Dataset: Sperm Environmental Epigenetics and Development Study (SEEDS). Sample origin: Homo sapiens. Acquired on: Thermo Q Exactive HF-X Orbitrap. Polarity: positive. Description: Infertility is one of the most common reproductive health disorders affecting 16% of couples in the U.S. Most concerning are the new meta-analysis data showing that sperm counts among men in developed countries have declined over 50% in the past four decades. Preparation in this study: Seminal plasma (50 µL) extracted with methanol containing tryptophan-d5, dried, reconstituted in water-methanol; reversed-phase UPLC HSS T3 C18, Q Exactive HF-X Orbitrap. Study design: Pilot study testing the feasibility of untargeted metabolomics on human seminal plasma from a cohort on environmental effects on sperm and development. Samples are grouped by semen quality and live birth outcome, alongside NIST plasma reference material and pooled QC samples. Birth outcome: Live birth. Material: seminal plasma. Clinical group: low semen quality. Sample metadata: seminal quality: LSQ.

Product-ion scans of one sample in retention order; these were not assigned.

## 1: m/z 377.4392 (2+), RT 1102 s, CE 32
pk 202.8749 115, pk 260.9354 151, pk 278.9432 149
pk 296.9551 220, pk 298.9439 139, pk 316.9588 133
pk 321.3824 115, pk 328.4041 158, pk 331.4008 127
pk 340.4023 340, pk 340.9028 198, pk 348.9130 217
pk 349.4080 1000, pk 349.9104 553, pk 356.4191 256
pk 356.9185 176, pk 358.4106 304, pk 358.9163 112

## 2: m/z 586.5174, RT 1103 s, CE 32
pk 65.1641 33, pk 65.1724 13, pk 146.6170 11
pk 586.5176 1000

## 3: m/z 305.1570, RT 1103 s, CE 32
pk 51.9403 89, pk 67.9351 151, pk 84.9376 53
pk 184.8615 43, pk 201.8658 184, pk 202.8735 483
pk 203.8796 133, pk 216.8904 75, pk 217.8585 56
pk 218.8682 512, pk 219.8750 174, pk 220.8842 639
pk 221.8864 63, pk 230.8655 57, pk 234.9003 92
pk 242.9045 91, pk 290.9630 191, pk 305.1578 1000

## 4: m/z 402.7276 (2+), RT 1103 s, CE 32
pk 86.0965 217, pk 93.0696 70, pk 95.0854 63
pk 100.1120 62, pk 184.0736 1000, pk 185.0774 123
pk 259.0023 119, pk 283.2634 247, pk 294.1497 267
pk 294.6537 99, pk 295.1572 108, pk 301.1573 83
pk 342.8911 86, pk 360.8955 71, pk 385.2561 92
pk 386.2624 449, pk 386.7610 146, pk 395.2660 86

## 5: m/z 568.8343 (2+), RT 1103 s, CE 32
pk 85.0287 140, pk 91.0388 121, pk 184.0730 104
pk 200.9688 98, pk 236.2377 236, pk 236.9898 131
pk 237.9863 96, pk 264.2682 1000, pk 265.2722 132
pk 278.9988 142, pk 279.9994 101, pk 381.0344 175
pk 382.0336 134, pk 397.7752 128, pk 398.2727 171
pk 478.8002 135, pk 576.5745 172, pk 738.6109 107

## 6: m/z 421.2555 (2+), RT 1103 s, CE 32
pk 86.0965 459, pk 95.0851 57, pk 125.0005 136
pk 155.9621 64, pk 163.0156 161, pk 174.9913 94
pk 184.0732 468, pk 189.0059 67, pk 190.0047 74
pk 214.0403 82, pk 332.1742 54, pk 363.1797 59
pk 364.1774 229, pk 365.1787 60, pk 419.2549 91
pk 478.3285 1000, pk 479.3340 174, pk 528.3434 90

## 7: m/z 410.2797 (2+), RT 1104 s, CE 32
pk 86.0966 123, pk 93.0696 32, pk 104.1067 36
pk 124.9998 45, pk 184.0736 1000, pk 259.0007 86
pk 264.2681 58, pk 293.1517 195, pk 293.6541 55
pk 294.1594 127, pk 300.1600 64, pk 384.7607 198
pk 385.2614 318, pk 385.7606 447, pk 394.2671 41
pk 394.7660 116, pk 401.7683 47, pk 524.2758 51

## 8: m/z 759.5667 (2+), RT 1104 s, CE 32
pk 125.0003 55, pk 184.0736 1000, pk 185.0768 56
pk 264.2690 42, pk 308.2966 31, pk 439.9156 40
pk 476.7980 29, pk 477.2942 31, pk 485.8008 67
pk 486.3009 86, pk 530.5311 56, pk 548.5408 76
pk 549.2978 129, pk 550.2972 76, pk 551.2985 24
pk 598.8923 97, pk 599.8903 25, pk 751.0590 34

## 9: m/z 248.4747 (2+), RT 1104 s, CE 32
pk 96.9375 250, pk 128.9651 179, pk 146.9747 370
pk 147.9907 210, pk 159.0648 512, pk 186.0070 200
pk 188.0224 564, pk 189.0080 298, pk 220.4432 490
pk 227.4511 1000, pk 227.9525 336, pk 229.4480 317
pk 233.1544 264, pk 234.0315 302, pk 236.4574 560
pk 236.9582 220, pk 241.8607 189, pk 289.9167 265

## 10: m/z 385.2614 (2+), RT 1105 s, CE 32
pk 60.0809 61, pk 67.0543 53, pk 86.0967 115
pk 93.0703 56, pk 124.9998 54, pk 162.9467 54
pk 180.9569 55, pk 181.0708 76, pk 184.0737 1000
pk 259.0014 58, pk 264.2713 66, pk 279.1416 70
pk 293.1541 123, pk 293.6534 60, pk 300.1614 62
pk 365.4053 69, pk 376.2747 197, pk 376.7779 84

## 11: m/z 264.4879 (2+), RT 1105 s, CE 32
pk 74.9378 74, pk 96.9376 122, pk 128.9635 88
pk 146.9748 202, pk 209.8791 68, pk 210.8802 67
pk 220.4436 254, pk 220.9434 82, pk 227.4518 1000
pk 227.9522 352, pk 229.4490 102, pk 234.4596 496
pk 234.9593 156, pk 236.4570 388, pk 236.9560 181
pk 243.4662 172, pk 243.9634 80, pk 289.9183 141

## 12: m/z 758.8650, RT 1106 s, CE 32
pk 57.0703 20, pk 60.0810 20, pk 71.0731 15
pk 71.0856 13, pk 86.0965 177, pk 87.0995 16
pk 95.0857 18, pk 104.1069 26, pk 125.0000 82
pk 146.9820 199, pk 147.9850 24, pk 148.9857 21
pk 184.0736 1000, pk 185.0760 18, pk 553.5095 25
pk 574.4865 13, pk 575.4947 44, pk 699.4869 37

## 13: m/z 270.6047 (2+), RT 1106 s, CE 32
pk 140.9845 399, pk 177.0213 250, pk 191.0377 239
pk 198.8803 367, pk 199.8878 415, pk 200.8974 733
pk 201.8953 265, pk 210.9322 220, pk 214.9125 667
pk 216.8887 428, pk 217.8931 294, pk 218.8908 441
pk 224.9508 396, pk 228.9408 1000, pk 229.9400 476
pk 293.9812 229, pk 306.9896 217, pk 321.0007 365

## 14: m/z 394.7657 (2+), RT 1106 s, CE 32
pk 57.0703 125, pk 62.0555 118, pk 86.0959 331
pk 104.1069 123, pk 109.0994 137, pk 184.0739 1000
pk 202.8772 138, pk 218.8663 136, pk 279.1338 133
pk 349.9070 111, pk 366.3039 100, pk 385.7594 368
pk 394.7688 105, pk 446.6219 132, pk 478.3345 194

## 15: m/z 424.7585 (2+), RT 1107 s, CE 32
pk 71.0728 31, pk 71.0854 102, pk 85.1012 73
pk 86.0965 302, pk 104.1072 127, pk 125.0000 121
pk 140.9845 64, pk 155.9614 55, pk 177.0202 30
pk 184.0735 1000, pk 189.0070 37, pk 191.0009 27
pk 365.1903 34, pk 383.1685 69, pk 384.1715 75
pk 386.1619 41, pk 464.3498 575, pk 465.3546 119

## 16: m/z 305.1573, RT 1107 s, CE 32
pk 51.9404 81, pk 67.9350 124, pk 84.9377 40
pk 201.8656 133, pk 202.8736 327, pk 203.8804 119
pk 216.8905 51, pk 217.8566 34, pk 218.8683 396
pk 219.8753 148, pk 220.8839 515, pk 221.8858 52
pk 230.8666 41, pk 234.8990 95, pk 242.9043 70
pk 259.1424 43, pk 290.9638 141, pk 305.1579 1000

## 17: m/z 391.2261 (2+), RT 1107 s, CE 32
pk 81.0694 329, pk 91.0543 239, pk 95.0852 235
pk 149.0235 1000, pk 155.9615 385, pk 168.9711 269
pk 211.9296 295, pk 228.9395 474, pk 229.9388 640
pk 266.2865 452, pk 271.1028 323, pk 279.9897 301
pk 321.0008 340, pk 322.0040 334, pk 348.0166 237
pk 496.1455 414, pk 497.1585 337, pk 498.1567 908

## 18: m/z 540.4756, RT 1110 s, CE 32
pk 60.0491 33, pk 83.0856 11, pk 100.0759 15
pk 284.2942 15, pk 522.5222 20, pk 540.4757 1000

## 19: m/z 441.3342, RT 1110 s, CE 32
pk 171.0065 168, pk 215.8183 184, pk 302.7580 157
pk 315.1572 1000, pk 381.3134 384, pk 409.3409 308
pk 423.3221 418

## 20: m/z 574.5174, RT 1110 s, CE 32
pk 63.8308 32, pk 63.8392 13, pk 574.5172 1000

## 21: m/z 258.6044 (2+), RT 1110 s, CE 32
pk 81.0699 59, pk 95.0856 83, pk 119.0853 65
pk 133.1014 103, pk 147.1174 147, pk 161.1314 94
pk 185.0285 154, pk 197.0285 149, pk 201.0265 56
pk 215.0401 854, pk 217.8812 70, pk 218.8682 190
pk 219.8775 77, pk 227.0476 74, pk 228.9402 111
pk 245.0508 1000, pk 321.0051 63, pk 474.1548 65

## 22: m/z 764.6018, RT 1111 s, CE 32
pk 67.0545 8, pk 69.0335 8, pk 69.0700 7
pk 81.0700 9, pk 84.9491 33, pk 84.9621 11
pk 86.0965 49, pk 95.0852 8, pk 124.9999 16
pk 146.9818 62, pk 184.0734 256, pk 191.1302 10
pk 203.0540 10, pk 279.2698 10, pk 581.5021 7
pk 584.5468 9, pk 705.4698 26, pk 764.6008 1000

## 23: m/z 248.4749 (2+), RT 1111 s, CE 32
pk 96.9378 147, pk 115.0760 141, pk 146.9750 270
pk 147.9908 221, pk 159.0653 421, pk 186.0090 180
pk 188.0223 437, pk 217.0095 175, pk 220.0392 187
pk 220.4445 330, pk 227.4517 1000, pk 227.9528 229
pk 233.1527 202, pk 234.0334 213, pk 234.4590 140
pk 235.0154 138, pk 236.4582 396, pk 289.9175 264

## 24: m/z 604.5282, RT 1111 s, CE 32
pk 80.9480 14, pk 81.0706 11, pk 151.1496 10
pk 264.2655 16, pk 398.6613 12, pk 604.5298 1000

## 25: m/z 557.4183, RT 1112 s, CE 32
pk 61.9310 26, pk 61.9389 12, pk 217.0838 129
pk 217.1269 9, pk 232.1073 569, pk 233.1140 11
pk 302.7575 8, pk 302.8232 7, pk 471.3421 67
pk 485.3215 13, pk 500.3462 105, pk 501.3557 538
pk 502.3642 12, pk 526.3936 41, pk 527.4087 15
pk 557.4167 1000

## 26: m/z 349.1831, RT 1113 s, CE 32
pk 139.0156 13, pk 196.9745 9, pk 199.8705 13
pk 200.8782 71, pk 201.8847 10, pk 211.2142 9
pk 216.8729 56, pk 218.8905 61, pk 228.8752 11
pk 232.9048 9, pk 268.9913 16, pk 272.9818 71
pk 302.9456 59, pk 320.9597 85, pk 338.9689 13
pk 349.1830 1000

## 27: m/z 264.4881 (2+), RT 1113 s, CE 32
pk 74.9376 88, pk 96.9379 91, pk 128.9641 78
pk 146.9745 214, pk 209.8781 62, pk 218.4462 73
pk 220.4449 229, pk 220.9437 70, pk 227.4517 1000
pk 227.9520 343, pk 229.4505 120, pk 234.4593 448
pk 234.9604 141, pk 236.4573 425, pk 236.9561 127
pk 243.4643 166, pk 243.9619 63, pk 289.9182 145

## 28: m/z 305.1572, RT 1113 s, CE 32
pk 51.9404 99, pk 67.9351 165, pk 84.9378 52
pk 201.8655 205, pk 202.8734 462, pk 203.8798 148
pk 216.8893 83, pk 217.8557 43, pk 218.8681 538
pk 219.8746 200, pk 220.8839 707, pk 221.8855 74
pk 230.8661 47, pk 232.8827 46, pk 234.9000 108
pk 242.9046 96, pk 290.9626 194, pk 305.1579 1000

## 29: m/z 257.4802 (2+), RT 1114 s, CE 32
pk 67.9352 135, pk 125.0268 345, pk 140.0691 122
pk 180.9612 722, pk 182.9423 130, pk 194.9761 351
pk 196.9569 655, pk 197.9577 152, pk 200.8953 160
pk 202.8863 476, pk 203.8813 206, pk 210.9723 1000
pk 217.8803 308, pk 218.8829 449, pk 219.8848 206
pk 224.9895 292, pk 227.4569 166, pk 243.0016 131

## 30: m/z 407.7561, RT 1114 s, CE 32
pk 86.0965 341, pk 95.0858 41, pk 125.0002 141
pk 163.0154 93, pk 184.0738 1000, pk 185.0764 40
pk 251.1248 45, pk 259.0018 75, pk 262.2521 64
pk 318.1720 48, pk 335.1692 114, pk 336.1852 119
pk 337.1832 318, pk 338.1877 46, pk 355.1924 97
pk 398.2729 52, pk 398.7690 336, pk 399.2688 123

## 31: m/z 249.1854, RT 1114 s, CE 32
pk 96.9385 15, pk 114.9475 14, pk 116.9843 16
pk 143.0007 13, pk 146.9742 36, pk 147.9910 40
pk 161.0125 12, pk 170.9939 13, pk 189.0089 28
pk 203.0306 12, pk 203.8847 12, pk 209.8774 15
pk 217.0134 18, pk 220.9437 12, pk 227.9517 53
pk 233.1538 85, pk 236.9565 24, pk 249.1864 1000

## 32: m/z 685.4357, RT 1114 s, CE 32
pk 76.1548 36, pk 76.1633 29, pk 118.5906 21
pk 129.3593 21, pk 184.0746 55, pk 196.3154 23
pk 685.4364 1000

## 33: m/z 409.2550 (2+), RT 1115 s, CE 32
pk 86.0964 365, pk 124.9999 98, pk 163.0161 142
pk 168.0335 48, pk 171.9934 82, pk 184.0729 159
pk 185.0104 68, pk 186.0099 69, pk 190.0045 68
pk 338.1776 61, pk 339.1792 51, pk 340.1804 533
pk 341.1856 79, pk 358.1935 52, pk 419.2569 112
pk 478.3293 1000, pk 479.3359 221, pk 504.3395 117

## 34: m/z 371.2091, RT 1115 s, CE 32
pk 130.9997 277, pk 167.0372 187, pk 170.9961 413
pk 174.9901 477, pk 185.0115 749, pk 189.0055 934
pk 195.0679 187, pk 199.0277 421, pk 202.8735 693
pk 203.0215 499, pk 218.8687 406, pk 220.8848 446
pk 304.9417 861, pk 310.9323 518, pk 311.2977 275
pk 322.9515 1000, pk 337.1675 346, pk 339.1830 760

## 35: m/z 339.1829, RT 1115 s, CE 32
pk 131.0001 297, pk 143.0003 230, pk 170.9963 347
pk 174.9903 504, pk 185.0115 607, pk 189.0058 893
pk 199.0271 355, pk 202.8735 978, pk 203.0215 451
pk 203.8781 189, pk 218.8681 605, pk 220.8843 979
pk 292.9163 248, pk 304.9415 667, pk 310.9305 1000
pk 322.9522 869, pk 328.9419 366, pk 337.1649 179

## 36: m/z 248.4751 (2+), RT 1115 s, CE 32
pk 116.9848 122, pk 146.9748 372, pk 147.9903 263
pk 159.0653 476, pk 186.0058 183, pk 188.0221 533
pk 189.0082 170, pk 193.9939 129, pk 216.0188 145
pk 217.0158 123, pk 220.4435 265, pk 227.4510 1000
pk 227.9528 362, pk 229.4484 187, pk 234.0290 230
pk 235.0179 143, pk 236.4576 400, pk 289.9179 271

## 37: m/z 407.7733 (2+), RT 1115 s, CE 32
pk 86.0965 437, pk 125.0005 119, pk 163.0157 151
pk 184.0735 794, pk 259.0001 79, pk 329.1761 63
pk 335.1665 221, pk 336.1832 246, pk 337.1826 658
pk 338.1850 105, pk 354.1942 61, pk 355.1922 250
pk 398.7679 300, pk 399.2682 129, pk 419.2583 65
pk 478.3290 1000, pk 479.3318 192, pk 504.3473 96

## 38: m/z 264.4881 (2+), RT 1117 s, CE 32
pk 96.9375 80, pk 128.9645 63, pk 146.9743 187
pk 209.8791 66, pk 210.8776 66, pk 218.4443 64
pk 220.4440 245, pk 220.9469 75, pk 226.9558 60
pk 227.4516 1000, pk 227.9522 376, pk 229.4491 124
pk 234.4593 415, pk 234.9598 180, pk 236.4570 422
pk 236.9561 127, pk 243.4636 179, pk 289.9178 119

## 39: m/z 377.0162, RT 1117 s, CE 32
pk 202.8727 157, pk 218.8643 156, pk 278.9422 194
pk 296.9526 300, pk 302.8028 167, pk 314.9641 194
pk 316.9601 178, pk 321.3769 216, pk 328.4026 216
pk 331.4015 138, pk 337.4101 150, pk 340.4009 404
pk 348.4111 308, pk 348.9085 189, pk 349.4084 1000
pk 349.9064 138, pk 356.4132 124, pk 358.4108 209

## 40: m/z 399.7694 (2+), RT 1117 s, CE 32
pk 86.0963 384, pk 92.6983 127, pk 105.0336 132
pk 163.0143 137, pk 183.0075 241, pk 184.0752 250
pk 197.1372 125, pk 302.7671 174, pk 302.8347 171
pk 311.2956 844, pk 321.2092 1000, pk 322.2133 162
pk 339.2189 649, pk 340.2226 143, pk 384.9596 161
pk 406.6638 126, pk 478.3323 938, pk 479.3294 179

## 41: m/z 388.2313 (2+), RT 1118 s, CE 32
pk 57.0701 544, pk 69.0702 190, pk 71.0858 385
pk 81.0699 237, pk 83.0859 210, pk 85.1013 150
pk 95.0858 252, pk 97.1018 217, pk 109.1017 224
pk 214.9397 281, pk 215.9580 516, pk 216.9543 1000
pk 260.1118 209, pk 271.9852 548, pk 272.9801 441
pk 273.9784 142, pk 340.1817 219, pk 577.5248 282

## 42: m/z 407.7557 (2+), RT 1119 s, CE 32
pk 86.0966 386, pk 125.0006 119, pk 163.0145 155
pk 184.0744 387, pk 329.1783 73, pk 335.1674 198
pk 336.1838 262, pk 337.1827 606, pk 338.1833 103
pk 355.1923 256, pk 369.2186 63, pk 398.2700 61
pk 398.7699 124, pk 399.2673 59, pk 419.2557 84
pk 478.3296 1000, pk 479.3305 189, pk 504.3459 83

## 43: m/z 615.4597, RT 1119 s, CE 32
pk 54.6220 50, pk 529.3837 122, pk 585.4471 167
pk 615.4595 1000

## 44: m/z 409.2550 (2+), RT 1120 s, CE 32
pk 86.0965 356, pk 125.0005 112, pk 155.9626 53
pk 163.0151 139, pk 171.9946 55, pk 184.0729 145
pk 186.0083 60, pk 189.0054 51, pk 190.0050 79
pk 200.0242 52, pk 338.1740 91, pk 340.1803 537
pk 341.1840 59, pk 358.1923 65, pk 419.2592 85
pk 478.3298 1000, pk 479.3324 201, pk 504.3454 84

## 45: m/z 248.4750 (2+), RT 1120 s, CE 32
pk 96.9380 228, pk 99.0448 161, pk 115.0759 188
pk 146.9753 382, pk 147.9915 292, pk 152.9852 167
pk 159.0661 550, pk 186.0076 237, pk 188.0217 645
pk 189.0069 222, pk 220.4439 519, pk 227.4514 1000
pk 227.9523 436, pk 229.4499 272, pk 233.1538 199
pk 234.0291 403, pk 236.4561 491, pk 289.9199 251

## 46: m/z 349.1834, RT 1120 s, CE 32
pk 65.9409 6, pk 139.0152 19, pk 182.8717 8
pk 199.8719 7, pk 200.8791 57, pk 201.8817 8
pk 214.8959 11, pk 216.8722 53, pk 217.8841 7
pk 218.8894 61, pk 220.8891 10, pk 228.8735 13
pk 246.2492 7, pk 268.9886 11, pk 272.9813 67
pk 302.9466 68, pk 320.9611 84, pk 349.1833 1000

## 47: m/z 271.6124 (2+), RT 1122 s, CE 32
pk 105.0332 232, pk 108.9413 289, pk 110.9566 947
pk 198.8824 521, pk 199.8844 472, pk 200.8972 920
pk 201.8910 382, pk 202.8922 338, pk 214.9132 952
pk 216.8834 740, pk 217.8866 443, pk 218.8898 1000
pk 224.9508 838, pk 228.9342 437, pk 229.9385 410
pk 234.4594 231, pk 238.9686 226, pk 242.9609 677

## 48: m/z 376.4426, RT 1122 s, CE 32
pk 90.9766 665, pk 122.0058 173, pk 202.8723 270
pk 218.8693 403, pk 220.8844 191, pk 249.9137 189
pk 260.9264 160, pk 278.9436 438, pk 296.9518 598
pk 314.9640 189, pk 316.9604 424, pk 320.3779 172
pk 320.8764 192, pk 339.4058 322, pk 348.4096 1000
pk 348.9127 366

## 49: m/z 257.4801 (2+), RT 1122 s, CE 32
pk 125.0265 393, pk 140.0689 133, pk 146.9746 127
pk 166.9457 176, pk 180.9605 771, pk 194.9763 376
pk 196.9553 690, pk 202.8851 375, pk 203.8831 131
pk 210.9723 1000, pk 214.9686 169, pk 217.8836 341
pk 218.8824 371, pk 219.8810 217, pk 220.4470 118
pk 224.9876 324, pk 228.9857 139, pk 242.9998 210

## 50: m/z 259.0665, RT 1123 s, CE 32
pk 51.9403 41, pk 67.9351 72, pk 83.9300 41
pk 167.0193 112, pk 183.0154 58, pk 185.0300 300
pk 197.0302 148, pk 201.0258 83, pk 201.8660 103
pk 203.8826 72, pk 213.0271 50, pk 215.0403 971
pk 218.8685 250, pk 219.8758 214, pk 220.8828 46
pk 227.0518 85, pk 231.0372 60, pk 245.0509 1000

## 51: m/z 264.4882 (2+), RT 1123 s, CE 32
pk 74.9375 58, pk 96.9375 75, pk 128.9638 73
pk 146.9751 174, pk 218.4476 64, pk 220.4443 237
pk 220.9448 83, pk 227.4517 1000, pk 227.9517 277
pk 229.4492 109, pk 234.4596 442, pk 234.9613 158
pk 236.4575 447, pk 236.9571 137, pk 241.8571 62
pk 243.4647 177, pk 243.9663 62, pk 289.9163 123

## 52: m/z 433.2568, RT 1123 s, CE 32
pk 80.9475 30, pk 82.0955 18, pk 86.0965 35
pk 90.9765 28, pk 158.9632 20, pk 184.0732 106
pk 259.0019 24, pk 302.7931 27, pk 304.6658 22
pk 310.9362 20, pk 404.9189 41, pk 433.2587 1000

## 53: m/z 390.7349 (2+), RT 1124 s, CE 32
pk 57.0701 133, pk 71.0861 126, pk 81.0699 109
pk 84.9376 127, pk 121.1024 90, pk 144.9954 257
pk 149.0234 1000, pk 167.0334 185, pk 190.8721 93
pk 264.9251 127, pk 282.9382 530, pk 300.9499 436
pk 302.7966 119, pk 360.1888 125, pk 361.1837 239
pk 376.9218 428, pk 496.1791 203, pk 497.1753 521

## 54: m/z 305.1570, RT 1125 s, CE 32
pk 51.9404 109, pk 67.9350 184, pk 84.9377 56
pk 201.8656 210, pk 202.8735 562, pk 203.8794 161
pk 216.8898 93, pk 217.8576 56, pk 218.8684 610
pk 219.8743 191, pk 220.8841 677, pk 221.8851 77
pk 230.8679 67, pk 234.8996 116, pk 242.9050 107
pk 272.9509 54, pk 290.9622 235, pk 305.1582 1000

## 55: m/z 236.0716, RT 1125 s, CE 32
pk 51.9401 176, pk 83.9299 165, pk 106.9435 118
pk 106.9637 145, pk 107.9617 1000, pk 108.9594 264
pk 119.9512 108, pk 125.9716 299, pk 127.9683 161
pk 130.9432 171, pk 174.0063 800, pk 175.9974 211
pk 176.0225 412, pk 189.9544 118, pk 193.9996 125
pk 207.9683 182, pk 208.0459 146, pk 221.9556 130

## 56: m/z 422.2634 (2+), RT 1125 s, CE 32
pk 86.0965 853, pk 95.0859 117, pk 125.0004 369
pk 163.0158 351, pk 184.0737 693, pk 189.0060 236
pk 190.0024 134, pk 240.1040 125, pk 279.9835 139
pk 332.1763 156, pk 340.1826 536, pk 365.2021 159
pk 366.1932 441, pk 478.3284 1000, pk 479.3322 176
pk 504.3434 904, pk 505.3516 168, pk 530.3628 457

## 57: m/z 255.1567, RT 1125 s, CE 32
pk 76.9335 502, pk 80.9479 153, pk 84.9600 241
pk 87.0806 1000, pk 98.9845 238, pk 125.0254 138
pk 181.1216 158, pk 186.9358 182, pk 196.9586 316
pk 200.8926 156, pk 209.0153 186, pk 212.8787 627
pk 216.8930 236, pk 222.9943 144, pk 223.0959 253
pk 227.0273 134, pk 230.8942 164, pk 241.0370 290

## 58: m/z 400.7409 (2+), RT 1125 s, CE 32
pk 57.0703 206, pk 69.0702 121, pk 71.0860 120
pk 81.0695 147, pk 95.0857 179, pk 183.0060 125
pk 191.9215 120, pk 213.9522 102, pk 214.9415 102
pk 215.9569 162, pk 216.9567 432, pk 226.9411 102
pk 260.1132 215, pk 271.9843 128, pk 302.8214 112
pk 311.2951 1000, pk 365.4046 176, pk 603.5297 113

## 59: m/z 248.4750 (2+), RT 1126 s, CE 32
pk 96.9380 220, pk 99.0437 177, pk 146.9741 432
pk 147.9910 352, pk 159.0654 586, pk 188.0234 721
pk 189.0073 242, pk 216.0189 142, pk 220.4434 486
pk 227.4512 1000, pk 227.9542 306, pk 229.4500 230
pk 233.1546 144, pk 234.0303 343, pk 235.0148 301
pk 236.4568 503, pk 236.9580 147, pk 289.9183 249

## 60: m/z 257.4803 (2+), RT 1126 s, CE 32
pk 125.0270 465, pk 145.9676 132, pk 146.9748 146
pk 166.9471 191, pk 180.9616 916, pk 194.9780 487
pk 196.9566 853, pk 202.8857 486, pk 203.8829 154
pk 210.9717 1000, pk 217.8835 319, pk 218.8818 374
pk 219.8835 175, pk 224.9897 352, pk 227.4557 219
pk 228.9823 141, pk 242.9983 159, pk 302.8165 146

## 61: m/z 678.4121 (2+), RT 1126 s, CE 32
pk 148.1914 36, pk 226.0691 42, pk 313.2745 86
pk 314.2759 82, pk 347.0915 35, pk 364.2584 23
pk 365.1090 42, pk 365.2621 31, pk 388.1215 60
pk 678.4090 829, pk 806.6530 107, pk 807.6483 38
pk 968.2504 22, pk 968.7031 379, pk 969.6961 133
pk 1130.7372 59, pk 1333.8157 1000, pk 1334.8175 540

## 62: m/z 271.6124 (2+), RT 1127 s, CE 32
pk 108.9419 207, pk 110.9569 629, pk 122.9575 160
pk 198.8796 451, pk 199.8877 384, pk 200.8983 859
pk 201.8898 449, pk 202.8903 290, pk 214.9143 1000
pk 215.9146 179, pk 216.8856 544, pk 217.8887 378
pk 218.8902 928, pk 224.9485 625, pk 234.4578 185
pk 238.9641 215, pk 242.9601 563, pk 256.9791 226

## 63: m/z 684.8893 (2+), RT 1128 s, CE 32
pk 126.0551 363, pk 138.0551 407, pk 144.0655 270
pk 168.0662 148, pk 186.0762 422, pk 204.0869 577
pk 261.0063 101, pk 264.2685 1000, pk 265.2719 172
pk 279.0023 260, pk 279.9989 259, pk 321.0241 105
pk 333.0246 143, pk 381.0331 113, pk 382.0320 103
pk 604.6050 165, pk 1002.6409 130, pk 1003.6405 159

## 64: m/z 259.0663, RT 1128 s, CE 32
pk 67.9352 63, pk 167.0193 108, pk 170.1189 44
pk 183.0169 51, pk 185.0295 304, pk 197.0296 149
pk 201.0248 81, pk 201.8661 94, pk 203.8829 49
pk 212.9728 35, pk 213.0282 46, pk 215.0404 1000
pk 218.8676 222, pk 219.8764 192, pk 220.8841 62
pk 227.0536 78, pk 231.0399 60, pk 245.0509 949

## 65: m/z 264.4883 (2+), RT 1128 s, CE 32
pk 74.9375 79, pk 96.9378 74, pk 128.9647 76
pk 146.9744 188, pk 209.8774 77, pk 220.4440 194
pk 220.9445 59, pk 227.4516 1000, pk 227.9515 322
pk 229.4491 107, pk 234.4596 431, pk 234.9600 164
pk 236.4569 439, pk 236.9574 126, pk 243.4653 161
pk 243.9649 67, pk 271.9092 55, pk 289.9192 146

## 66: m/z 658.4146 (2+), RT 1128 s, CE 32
pk 138.0555 46, pk 186.0774 33, pk 204.0869 35
pk 226.0688 64, pk 236.2375 32, pk 264.2684 1000
pk 265.2711 123, pk 282.2787 62, pk 347.0963 56
pk 365.1061 37, pk 388.1205 167, pk 550.1721 42
pk 586.5943 41, pk 712.2274 308, pk 713.2248 51
pk 728.2233 29, pk 730.2381 461, pk 731.2303 70

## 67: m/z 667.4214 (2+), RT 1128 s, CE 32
pk 126.0553 84, pk 138.0549 113, pk 186.0762 99
pk 204.0885 97, pk 264.2685 1000, pk 265.2724 163
pk 282.2791 66, pk 347.0936 62, pk 388.1213 162
pk 550.1684 62, pk 658.4087 173, pk 658.9122 93
pk 712.2302 368, pk 713.2166 64, pk 730.2365 394
pk 731.2312 70, pk 968.6988 130, pk 969.6995 71

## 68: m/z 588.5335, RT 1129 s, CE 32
pk 147.1198 10, pk 588.5338 1000

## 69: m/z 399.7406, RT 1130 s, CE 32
pk 57.0709 251, pk 62.0164 211, pk 69.0705 258
pk 105.0342 588, pk 112.9583 207, pk 311.2945 1000
pk 334.1681 475, pk 335.1665 850, pk 336.1618 278
pk 369.8711 226, pk 369.9755 249

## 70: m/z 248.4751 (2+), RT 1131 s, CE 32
pk 96.9379 244, pk 115.0756 177, pk 146.9745 326
pk 147.9907 307, pk 159.0659 450, pk 186.0076 235
pk 188.0215 638, pk 189.0071 317, pk 217.0086 166
pk 220.4438 506, pk 220.9432 195, pk 227.4513 1000
pk 227.9526 328, pk 229.4496 210, pk 233.1538 201
pk 234.0306 312, pk 236.4569 489, pk 289.9172 225

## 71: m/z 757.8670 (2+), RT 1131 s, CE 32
pk 184.0737 237, pk 252.2688 94, pk 253.2710 56
pk 264.2685 1000, pk 265.2718 703, pk 282.2791 82
pk 283.2823 61, pk 312.3264 21, pk 439.9167 28
pk 558.5688 23, pk 559.5658 119, pk 561.5779 27
pk 576.5723 42, pk 577.5748 297, pk 598.8929 68
pk 612.8922 24, pk 739.6285 301, pk 916.8453 23

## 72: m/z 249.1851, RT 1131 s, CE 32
pk 67.9356 14, pk 96.9374 25, pk 115.0755 14
pk 128.9634 15, pk 146.9745 41, pk 147.9908 35
pk 163.0395 12, pk 174.9927 12, pk 189.0091 27
pk 193.9933 13, pk 201.8660 14, pk 209.8770 24
pk 217.0124 16, pk 220.9452 13, pk 227.9530 47
pk 233.1532 89, pk 236.9572 23, pk 249.1862 1000

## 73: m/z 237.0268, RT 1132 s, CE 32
pk 71.0494 239, pk 73.0466 107, pk 76.9335 94
pk 93.9358 95, pk 94.9438 122, pk 106.9437 526
pk 108.9594 1000, pk 120.9598 110, pk 122.9749 108
pk 126.9695 109, pk 148.9722 120, pk 150.9900 134
pk 160.9741 88, pk 191.0194 176, pk 207.0674 110
pk 209.0298 123, pk 222.9528 205, pk 223.0639 561

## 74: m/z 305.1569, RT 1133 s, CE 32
pk 51.9403 97, pk 67.9350 158, pk 84.9378 56
pk 201.8655 183, pk 202.8734 466, pk 203.8794 140
pk 216.8897 82, pk 217.8565 53, pk 218.8681 538
pk 219.8748 207, pk 220.8838 732, pk 221.8844 79
pk 230.8667 58, pk 232.8831 50, pk 234.8998 123
pk 242.9056 104, pk 290.9625 201, pk 305.1580 1000
